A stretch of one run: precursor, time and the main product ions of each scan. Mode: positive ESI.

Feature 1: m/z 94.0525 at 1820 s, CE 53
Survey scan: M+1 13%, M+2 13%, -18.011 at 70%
52.019:1000  92.004:620  94.053:561  82.515:541  87.705:481  67.177:466  52.485:408

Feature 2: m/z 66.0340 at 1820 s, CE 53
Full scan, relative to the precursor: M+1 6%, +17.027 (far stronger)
66.034:1000

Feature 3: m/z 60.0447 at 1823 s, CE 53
56.624:1000  58.081:912

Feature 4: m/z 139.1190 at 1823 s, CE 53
92.110:1000  98.060:903  121.040:835  83.090:434  74.041:419  92.003:402  55.080:315

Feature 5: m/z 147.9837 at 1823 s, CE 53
95.795:1000  94.211:833  92.873:810  77.417:800  85.706:721

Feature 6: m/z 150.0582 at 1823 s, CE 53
56.050:1000  61.011:590  65.892:375

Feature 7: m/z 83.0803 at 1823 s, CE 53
74.096:1000  56.426:818  75.895:757  70.659:700

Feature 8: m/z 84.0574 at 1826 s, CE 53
56.050:1000  53.003:659  67.960:450  59.036:448  60.025:432

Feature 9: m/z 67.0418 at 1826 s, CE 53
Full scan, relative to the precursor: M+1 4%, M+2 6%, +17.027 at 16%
61.185:1000

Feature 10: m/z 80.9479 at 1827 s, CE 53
54.034:1000  53.998:413

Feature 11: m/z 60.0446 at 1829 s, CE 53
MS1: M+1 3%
60.081:1000  60.045:152

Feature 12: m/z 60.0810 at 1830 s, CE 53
60.081:1000  60.045:146

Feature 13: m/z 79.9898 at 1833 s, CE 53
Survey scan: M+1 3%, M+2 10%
76.601:1000

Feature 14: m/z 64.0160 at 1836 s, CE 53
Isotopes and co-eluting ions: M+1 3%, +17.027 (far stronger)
64.018:1000  55.374:580  50.520:555  55.910:543  59.482:533  53.350:516

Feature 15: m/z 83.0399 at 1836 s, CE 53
74.097:1000  80.288:503  61.137:476  76.784:437  76.381:403

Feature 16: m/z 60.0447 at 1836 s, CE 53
54.002:1000  54.663:944

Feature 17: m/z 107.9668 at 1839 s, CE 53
63.000:1000  66.034:533  69.086:449

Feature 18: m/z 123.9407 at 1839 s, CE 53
77.091:1000  92.004:345  82.945:301

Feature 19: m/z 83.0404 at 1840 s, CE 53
74.096:1000  55.052:753

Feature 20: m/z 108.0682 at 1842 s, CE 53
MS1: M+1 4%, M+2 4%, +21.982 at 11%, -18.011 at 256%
63.000:1000  67.036:487  61.957:486

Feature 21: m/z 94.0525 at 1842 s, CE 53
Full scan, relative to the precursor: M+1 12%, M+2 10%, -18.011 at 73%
52.019:1000  91.367:658  72.356:565  88.631:562  53.027:537  82.589:521  83.462:518  79.802:499  54.538:491

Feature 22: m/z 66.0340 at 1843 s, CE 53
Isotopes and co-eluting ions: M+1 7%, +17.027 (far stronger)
66.034:1000

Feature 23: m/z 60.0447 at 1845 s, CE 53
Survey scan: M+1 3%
56.806:1000

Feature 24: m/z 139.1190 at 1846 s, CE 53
92.110:1000  121.040:789  98.060:369  70.999:300  107.991:297  52.057:289  130.111:278

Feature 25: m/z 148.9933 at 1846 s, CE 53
111.340:1000  96.717:960  108.738:869  141.322:821  78.588:813  94.439:794  55.833:768  62.428:709

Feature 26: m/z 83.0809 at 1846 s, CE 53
71.959:1000  73.102:985  71.215:975  53.540:952  80.767:927  81.336:909  78.291:902

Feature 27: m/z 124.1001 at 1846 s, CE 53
77.091:1000  79.054:576

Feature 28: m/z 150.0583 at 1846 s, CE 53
56.050:1000  61.011:918  133.032:546  104.053:536

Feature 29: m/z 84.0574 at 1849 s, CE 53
56.050:1000  68.070:368

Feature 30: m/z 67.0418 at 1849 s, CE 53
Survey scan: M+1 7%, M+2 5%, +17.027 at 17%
52.881:1000  60.784:993

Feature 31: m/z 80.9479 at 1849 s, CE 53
54.034:1000  53.998:504

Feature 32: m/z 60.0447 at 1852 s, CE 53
60.081:1000  60.045:121

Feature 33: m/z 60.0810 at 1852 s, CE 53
60.081:1000  60.045:146

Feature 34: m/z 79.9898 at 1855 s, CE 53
53.003:1000  53.958:875  58.497:800

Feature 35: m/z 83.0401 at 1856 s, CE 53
64.758:1000  54.604:976  65.803:956  53.005:922  60.657:920  60.077:914

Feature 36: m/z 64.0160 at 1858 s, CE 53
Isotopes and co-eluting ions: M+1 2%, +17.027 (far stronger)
64.019:1000  61.536:483

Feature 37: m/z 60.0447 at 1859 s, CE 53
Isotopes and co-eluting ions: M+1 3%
51.819:1000  58.008:971  51.246:801

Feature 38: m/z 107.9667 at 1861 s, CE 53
63.000:1000  67.042:653

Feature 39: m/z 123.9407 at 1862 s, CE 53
77.091:1000  60.986:332

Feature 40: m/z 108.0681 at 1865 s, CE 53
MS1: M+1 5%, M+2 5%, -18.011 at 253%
92.618:1000  77.743:828  63.000:795  50.524:778  61.781:692  50.400:682

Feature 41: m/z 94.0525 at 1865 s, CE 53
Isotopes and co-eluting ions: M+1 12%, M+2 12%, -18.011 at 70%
52.019:1000  94.053:750  92.005:613  73.033:549

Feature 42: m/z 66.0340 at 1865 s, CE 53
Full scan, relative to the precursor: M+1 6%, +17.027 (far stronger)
66.034:1000  53.002:51  60.545:50  60.337:43

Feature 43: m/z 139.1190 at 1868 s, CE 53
92.110:1000  121.039:726  98.060:675  93.045:406  70.093:295  137.094:264

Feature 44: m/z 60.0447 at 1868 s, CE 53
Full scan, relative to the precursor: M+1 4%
57.678:1000

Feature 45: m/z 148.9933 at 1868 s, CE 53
92.001:1000  101.085:954  96.977:855  50.053:716

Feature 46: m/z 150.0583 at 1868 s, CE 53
56.050:1000  92.002:831  61.011:765  82.065:654  59.013:460

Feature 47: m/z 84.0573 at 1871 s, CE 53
56.050:1000  53.003:361

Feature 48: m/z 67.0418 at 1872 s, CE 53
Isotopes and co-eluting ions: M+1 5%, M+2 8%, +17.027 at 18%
55.283:1000  61.090:904  54.650:888

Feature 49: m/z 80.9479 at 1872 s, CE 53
54.034:1000  53.998:427

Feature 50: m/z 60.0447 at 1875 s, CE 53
60.045:1000  53.016:62

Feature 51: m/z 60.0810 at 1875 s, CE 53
60.081:1000  60.045:123

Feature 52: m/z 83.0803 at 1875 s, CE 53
62.865:1000  68.708:994  50.236:843

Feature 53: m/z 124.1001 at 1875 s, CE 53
77.091:1000  79.054:501  58.065:334

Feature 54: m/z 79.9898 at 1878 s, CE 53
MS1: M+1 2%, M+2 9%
70.098:1000  71.155:975  60.705:910  51.009:843

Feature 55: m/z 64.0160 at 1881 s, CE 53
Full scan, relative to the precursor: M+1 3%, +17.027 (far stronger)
64.018:1000  52.667:700  52.326:550  53.733:501  51.765:486

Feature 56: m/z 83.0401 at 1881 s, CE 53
74.096:1000  61.028:443  58.916:310

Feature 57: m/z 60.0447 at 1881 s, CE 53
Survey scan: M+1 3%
51.933:1000

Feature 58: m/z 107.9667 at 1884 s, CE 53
63.000:1000  76.882:727  81.924:696

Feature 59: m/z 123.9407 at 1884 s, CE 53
77.091:1000  92.005:410  59.068:378

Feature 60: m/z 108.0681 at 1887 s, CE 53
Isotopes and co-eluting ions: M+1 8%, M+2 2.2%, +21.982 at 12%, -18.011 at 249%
60.447:1000  54.769:990  52.294:866

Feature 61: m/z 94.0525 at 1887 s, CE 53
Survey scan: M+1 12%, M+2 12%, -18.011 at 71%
52.019:1000  67.042:880  94.053:841  83.072:597  58.898:558

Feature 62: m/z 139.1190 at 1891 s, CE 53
92.110:1000  98.060:849  121.040:662  93.045:463  84.980:299

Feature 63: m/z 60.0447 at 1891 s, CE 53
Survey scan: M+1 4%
54.328:1000

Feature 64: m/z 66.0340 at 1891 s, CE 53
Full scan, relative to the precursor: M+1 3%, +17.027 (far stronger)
66.034:1000  57.287:49  63.138:39  59.174:38  57.758:36

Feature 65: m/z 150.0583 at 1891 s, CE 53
56.050:1000  104.053:545  133.032:501  61.011:430  92.001:372  85.960:319  51.918:280

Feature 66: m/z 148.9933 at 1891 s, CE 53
143.448:1000  68.837:972  99.174:931  92.001:905  108.176:858  92.180:835  65.857:816  106.096:793  56.495:776  92.382:771  75.220:721  61.388:673  59.148:654

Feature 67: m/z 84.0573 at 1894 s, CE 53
56.050:1000  55.566:390  73.336:353  54.287:341

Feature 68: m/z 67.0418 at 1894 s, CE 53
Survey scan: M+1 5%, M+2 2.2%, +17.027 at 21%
54.311:1000  62.453:922  60.582:814

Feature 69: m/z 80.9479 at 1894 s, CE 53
54.034:1000  53.998:467

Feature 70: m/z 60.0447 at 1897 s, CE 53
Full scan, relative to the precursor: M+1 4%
60.045:1000  52.058:52

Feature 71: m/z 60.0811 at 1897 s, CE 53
60.081:1000  60.045:124

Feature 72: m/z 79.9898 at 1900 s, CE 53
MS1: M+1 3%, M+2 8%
65.708:1000  55.837:934  51.602:756

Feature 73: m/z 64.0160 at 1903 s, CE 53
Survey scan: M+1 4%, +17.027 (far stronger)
64.018:1000

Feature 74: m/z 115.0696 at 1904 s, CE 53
74.096:1000  115.070:895  74.060:600  70.065:218

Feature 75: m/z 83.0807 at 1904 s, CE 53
74.097:1000  61.780:374  52.441:315

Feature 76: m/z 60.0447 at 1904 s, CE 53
51.861:1000  53.138:975

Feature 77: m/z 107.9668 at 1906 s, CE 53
76.040:1000  59.027:848

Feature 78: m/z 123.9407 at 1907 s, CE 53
77.091:1000  79.054:590  92.002:502  81.934:430  59.068:375

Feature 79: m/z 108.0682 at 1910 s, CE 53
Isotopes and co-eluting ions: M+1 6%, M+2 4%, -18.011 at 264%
63.000:1000  66.918:902

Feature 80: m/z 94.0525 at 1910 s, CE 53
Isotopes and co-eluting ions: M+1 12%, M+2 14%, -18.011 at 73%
94.053:1000  52.019:655  74.033:570  92.003:539  66.034:473

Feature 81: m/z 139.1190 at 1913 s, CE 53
121.040:1000  92.110:845  98.060:759  74.959:374  92.004:358

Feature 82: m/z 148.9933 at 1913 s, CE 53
131.113:1000  124.992:983  60.929:963  69.000:943  110.088:936  75.912:933  139.889:930  86.953:925  105.935:904  127.149:898  92.001:897  83.911:896  89.104:874  77.061:860

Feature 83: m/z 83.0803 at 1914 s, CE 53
51.451:1000

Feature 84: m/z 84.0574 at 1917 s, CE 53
56.050:1000  57.012:480  50.025:395

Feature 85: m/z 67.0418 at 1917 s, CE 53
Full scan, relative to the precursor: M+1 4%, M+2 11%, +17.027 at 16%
58.586:1000  57.081:966

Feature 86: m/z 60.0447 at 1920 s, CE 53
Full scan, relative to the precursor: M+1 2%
60.081:1000  60.045:145

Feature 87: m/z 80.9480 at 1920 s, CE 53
54.034:1000  53.998:464

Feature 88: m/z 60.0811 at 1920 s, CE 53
60.081:1000  60.045:137

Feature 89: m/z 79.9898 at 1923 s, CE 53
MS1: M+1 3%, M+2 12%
60.327:1000  64.632:854

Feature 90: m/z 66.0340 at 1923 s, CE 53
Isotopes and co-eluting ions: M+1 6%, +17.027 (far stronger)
66.034:1000  59.915:55  50.303:41

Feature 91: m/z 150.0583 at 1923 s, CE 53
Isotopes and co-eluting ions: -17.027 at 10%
61.011:1000  56.050:853  92.005:710  130.928:653  77.934:524

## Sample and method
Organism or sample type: Mus musculus
Mass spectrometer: Thermo Q Exactive Orbitrap
Study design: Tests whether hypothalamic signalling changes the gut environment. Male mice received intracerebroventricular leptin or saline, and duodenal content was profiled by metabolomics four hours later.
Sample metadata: material: duodenum intestinal content; time: 4 h after injection; dose: 3 µg per mouse; treatment: intracerebroventricular leptin; sample source: Intestinal content
Study: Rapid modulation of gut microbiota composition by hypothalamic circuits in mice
